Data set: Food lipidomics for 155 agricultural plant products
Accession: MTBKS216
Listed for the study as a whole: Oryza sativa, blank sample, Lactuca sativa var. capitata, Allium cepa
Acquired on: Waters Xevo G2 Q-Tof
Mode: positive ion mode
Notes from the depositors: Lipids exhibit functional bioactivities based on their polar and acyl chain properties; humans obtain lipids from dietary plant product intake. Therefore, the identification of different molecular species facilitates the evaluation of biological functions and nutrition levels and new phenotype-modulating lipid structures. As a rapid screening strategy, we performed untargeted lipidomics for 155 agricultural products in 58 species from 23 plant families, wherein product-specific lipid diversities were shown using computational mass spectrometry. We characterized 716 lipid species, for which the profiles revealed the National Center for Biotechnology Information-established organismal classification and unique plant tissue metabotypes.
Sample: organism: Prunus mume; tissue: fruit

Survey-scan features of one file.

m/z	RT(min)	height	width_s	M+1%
183.1477	6.48	7.1e2	5	-
700.6102	6.48	6.6e2	3	-
840.6830	6.48	3.7e2	3	-
611.5148	6.49	1.0e3	4	37
170.1317	6.49	9.3e2	5	-
848.7458	6.49	6.7e2	2	-
1467.9106	6.49	4.6e2	1	-
565.5665	6.49	4.5e2	2	-
735.6570	6.49	4.4e2	3	-
846.7164	6.49	1.4e3	5	73
806.7205	6.49	1.3e3	4	-
839.6524	6.49	5.6e2	2	-
581.5570	6.49	4.6e2	2	-
573.4897	6.49	4.0e2	2	-
114.0928	6.49	4.0e2	2	-
598.5802	6.49	3.8e2	3	-
693.4411	6.49	3.4e2	3	-
757.5595	6.50	7.5e2	4	-
427.3740	6.50	7.4e2	3	-
683.5962	6.50	6.9e2	3	-
685.6121	6.50	5.7e2	2	-
759.5801	6.50	4.4e2	2	-
863.6648	6.50	3.7e2	2	-
637.5750	6.50	6.3e2	2	-
859.7176	6.50	5.0e2	4	-
736.6282	6.50	4.1e2	9	-
780.5480	6.51	5.4e2	6	-
565.5492	6.51	5.2e2	3	-
749.6530	6.51	4.6e2	1	-
714.4999	6.51	4.5e2	3	-
129.1063	6.51	3.4e2	2	-
851.6713	6.51	8.4e2	2	30
709.6093	6.51	7.6e2	2	-
823.6697	6.51	5.0e2	3	-
873.6045	6.51	4.9e2	2	-
868.6879	6.51	3.5e2	3	-
682.5998	6.52	1.2e3	2	-
710.4632	6.52	4.0e2	6	-
610.4994	6.52	9.6e2	2	-
610.5766	6.52	6.3e2	3	-
1468.9229	6.52	4.1e2	5	-
251.1855	6.52	4.0e2	3	-
586.5156	6.52	3.9e2	2	-
684.6004	6.52	3.8e2	3	-
199.1722	6.52	3.5e2	3	-
832.7137	6.52	6.5e2	2	-
728.6371	6.52	5.9e2	2	-
637.5834	6.52	5.6e2	2	-
279.1619	6.52	5.3e2	1	-
1446.9477	6.52	5.1e2	1	-
683.6113	6.52	3.7e2	2	-
188.9586	6.53	9.6e2	5	-
620.5986	6.53	8.8e2	3	-
563.5408	6.53	5.3e2	1	-
906.7742	6.53	3.8e2	2	78
712.4760	6.53	3.4e2	3	-
637.6155	6.53	3.4e2	3	-
147.9331	6.53	1.2e3	6	-
728.6512	6.53	5.7e2	2	-
782.6486	6.53	4.0e2	3	-
1445.9330	6.53	3.4e2	2	-
858.7193	6.54	8.2e2	2	-
712.6278	6.54	5.8e2	4	-
711.6154	6.54	4.9e2	4	-
171.1491	6.54	9.4e2	6	-
784.6485	6.54	6.4e2	2	-
149.0265	6.54	6.2e2	2	-
775.2717	6.54	5.8e2	4	-
439.3604	6.54	4.7e2	2	-
169.1354	6.55	6.2e2	4	-
756.5817	6.55	3.9e2	3	-
694.6306	6.55	1.3e3	4	50
1052.8171	6.55	1.2e3	4	-
867.6751	6.55	9.0e2	5	62
759.5833	6.55	7.4e2	1	-
712.4871	6.55	3.4e2	3	-
695.4436	6.56	4.5e2	2	-
1055.7822	6.56	1.3e3	4	-
149.0238	6.56	1.2e3	5	-
311.2940	6.56	6.2e2	3	-
548.5089	6.56	4.0e2	2	-
868.6623	6.56	3.7e2	2	-
856.6649	6.56	3.3e2	2	-
427.3819	6.56	6.2e2	1	-
867.7183	6.56	4.3e2	2	-
727.7100	6.56	4.0e2	2	-
170.1338	6.57	8.6e2	3	-
690.5053	6.57	8.1e2	7	-
884.7254	6.57	4.1e2	8	-
774.2525	6.57	4.1e2	2	-
133.0644	6.57	3.5e2	3	-
773.2610	6.57	9.2e2	1	-
693.4409	6.57	5.9e2	2	-
775.6550	6.57	4.2e2	3	-
573.4812	6.57	3.8e2	4	-
782.6340	6.57	3.3e2	2	-
125.1077	6.58	7.1e2	3	-
663.6091	6.58	3.8e2	2	-
392.2747	6.58	3.8e2	2	-
1033.8120	6.58	6.6e2	5	-
